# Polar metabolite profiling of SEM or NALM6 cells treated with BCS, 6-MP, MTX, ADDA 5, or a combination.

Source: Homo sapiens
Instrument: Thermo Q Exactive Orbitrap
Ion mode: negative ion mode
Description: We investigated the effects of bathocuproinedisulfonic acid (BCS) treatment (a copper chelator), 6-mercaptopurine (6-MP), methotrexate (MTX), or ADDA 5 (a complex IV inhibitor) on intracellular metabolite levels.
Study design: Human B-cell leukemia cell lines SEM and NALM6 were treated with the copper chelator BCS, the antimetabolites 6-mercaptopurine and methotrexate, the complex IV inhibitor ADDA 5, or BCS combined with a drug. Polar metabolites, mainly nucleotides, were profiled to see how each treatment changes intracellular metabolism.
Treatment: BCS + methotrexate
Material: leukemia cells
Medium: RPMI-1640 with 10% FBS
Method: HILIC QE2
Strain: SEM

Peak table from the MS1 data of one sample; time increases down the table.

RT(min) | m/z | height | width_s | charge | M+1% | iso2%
8.26 | 109.042 | 1.7e6 | 10 | - | - | -
8.26 | 71.014 | 8.5e5 | 10 | - | - | -
8.26 | 157.063 | 7.9e5 | 10 | - | - | -
8.26 | 219.052 | 4.3e5 | 15 | - | - | -
8.26 | 181.073 | 3.8e5 | 9 | - | - | -
8.26 | 212.057 | 3.1e5 | 22 | - | - | -
8.26 | 162.972 | 3.1e5 | 9 | - | - | -
8.26 | 183.042 | 2.9e5 | 16 | - | - | -
8.26 | 314.052 | 2.6e5 | 14 | - | - | -
8.28 | 373.070 | 2.2e6 | 9 | 1 | 14 | 3
8.28 | 365.084 | 1.3e6 | 6 | 1 | 14 | -
8.28 | 335.017 | 7.6e5 | 19 | - | - | -
8.28 | 367.069 | 7.4e5 | 6 | 1 | 17 | -
8.28 | 413.084 | 3.6e5 | 15 | 1 | 21 | -
8.28 | 353.009 | 9.6e5 | 15 | 1 | 14 | -
8.28 | 345.075 | 7.2e5 | 8 | - | - | -
8.28 | 226.997 | 5.9e5 | 4 | - | - | -
8.28 | 246.062 | 5.8e5 | 12 | - | - | -
8.28 | 262.018 | 4.3e5 | 6 | 1 | 18 | -
8.28 | 393.079 | 4.1e5 | 8 | - | - | -
8.28 | 428.095 | 4.1e5 | 19 | 1 | 21 | -
8.28 | 349.014 | 4.1e5 | 15 | 1 | 11 | -
8.28 | 375.086 | 3.9e5 | 6 | - | - | -
8.28 | 157.125 | 3.7e5 | 26 | - | - | -
8.28 | 344.079 | 2.3e5 | 6 | - | - | -
8.28 | 328.014 | 2.2e5 | 10 | - | - | -
8.28 | 411.090 | 2.0e5 | 8 | - | - | -
8.30 | 305.024 | 3.4e5 | 10 | 1 | 22 | -
8.33 | 336.062 | 2.5e6 | 13 | - | - | -
8.33 | 153.032 | 5.9e5 | 10 | - | - | -
8.33 | 293.069 | 3.4e5 | 13 | - | - | -
8.33 | 258.023 | 3.0e5 | 16 | - | - | -
8.33 | 366.971 | 2.7e5 | 38 | - | - | -
8.35 | 339.074 | 2.0e6 | 10 | 1 | 11 | 4
8.35 | 263.058 | 2.3e6 | 15 | - | - | -
8.35 | 195.052 | 2.0e6 | 15 | 1 | 11 | -
8.35 | 117.021 | 1.8e6 | 6 | - | - | -
8.35 | 211.002 | 1.6e6 | 10 | - | - | -
8.35 | 199.983 | 1.2e6 | 25 | - | - | -
8.35 | 349.039 | 8.5e5 | 13 | - | - | -
8.35 | 329.073 | 7.6e5 | 7 | - | - | -
8.35 | 371.029 | 5.1e5 | 6 | - | - | -
8.35 | 318.083 | 4.5e5 | 18 | - | - | -
8.35 | 343.034 | 3.4e5 | 9 | - | - | -
8.35 | 101.005 | 3.1e5 | 6 | - | - | -
8.35 | 418.996 | 2.9e5 | 12 | - | - | -
8.35 | 247.027 | 2.9e5 | 6 | - | - | -
8.35 | 130.982 | 2.8e5 | 13 | - | - | -
8.35 | 148.035 | 2.7e5 | 16 | - | - | -
8.35 | 139.053 | 2.6e5 | 12 | - | - | -
8.35 | 185.113 | 2.0e5 | 9 | - | - | -
8.35 | 198.987 | 2.0e5 | 13 | - | - | -
8.38 | 291.083 | 2.0e6 | 17 | 1 | 12 | 4
8.38 | 316.991 | 2.0e6 | 13 | 1 | 12 | 9
8.38 | 89.024 | 2.0e6 | 7 | - | - | -
8.38 | 202.037 | 1.2e6 | 37 | - | - | -
8.38 | 338.078 | 6.6e5 | 6 | - | - | -
8.38 | 487.040 | 5.3e5 | 8 | 1 | 28 | -
8.38 | 226.048 | 4.6e5 | 10 | - | - | -
8.38 | 155.001 | 4.2e5 | 16 | - | - | -
8.38 | 185.970 | 3.9e5 | 13 | - | - | -
8.38 | 289.057 | 2.3e5 | 12 | - | - | -
8.38 | 110.992 | 2.0e5 | 22 | - | - | -
8.40 | 198.991 | 2.2e6 | 26 | - | - | -
8.40 | 341.019 | 2.1e6 | 11 | 1 | 13 | -
8.40 | 313.023 | 1.3e6 | 9 | 1 | 7 | 11
8.40 | 103.001 | 4.8e5 | 9 | - | - | -
8.40 | 271.067 | 4.8e5 | 9 | - | - | -
8.40 | 262.062 | 4.6e5 | 12 | - | - | -
8.40 | 459.045 | 4.6e5 | 8 | - | - | -
8.40 | 354.068 | 2.5e5 | 9 | - | - | -
8.40 | 215.068 | 2.4e5 | 15 | - | - | -
8.40 | 264.061 | 2.4e5 | 12 | - | - | -
8.40 | 391.001 | 2.4e5 | 9 | - | - | -
8.40 | 351.055 | 2.4e5 | 10 | - | - | -
8.40 | 337.089 | 2.2e5 | 16 | - | - | -
8.40 | 155.036 | 2.1e5 | 6 | - | - | -
8.42 | 295.013 | 3.7e5 | 10 | - | - | -
8.43 | 101.025 | 1.8e6 | 23 | - | - | -
8.43 | 321.046 | 9.3e5 | 19 | - | - | -
8.43 | 664.120 | 8.4e5 | 11 | 1 | 30 | -
8.43 | 163.021 | 7.0e5 | 10 | - | - | -
8.43 | 299.062 | 6.6e5 | 10 | - | - | -
8.43 | 163.082 | 5.3e5 | 9 | - | - | -
8.43 | 189.053 | 5.1e5 | 18 | - | - | -
8.43 | 274.057 | 5.0e5 | 16 | - | - | -
8.43 | 86.025 | 4.0e5 | 13 | - | - | -
8.43 | 163.036 | 3.9e5 | 6 | - | - | -
8.43 | 285.073 | 3.3e5 | 10 | - | - | -
8.43 | 88.988 | 2.8e5 | 16 | - | - | -
8.43 | 331.079 | 2.6e5 | 13 | - | - | -
8.43 | 203.038 | 2.2e5 | 9 | - | - | -
8.43 | 352.070 | 2.2e5 | 16 | - | - | -
8.43 | 108.005 | 2.0e5 | 25 | - | - | -
8.44 | 307.989 | 4.2e5 | 4 | - | - | -
8.44 | 380.065 | 3.9e5 | 4 | - | - | -
8.44 | 397.964 | 2.7e5 | 3 | - | - | -
8.44 | 258.985 | 2.5e5 | 3 | - | - | -
8.44 | 273.062 | 2.4e5 | 18 | - | - | -
8.44 | 290.100 | 2.2e5 | 4 | - | - | -
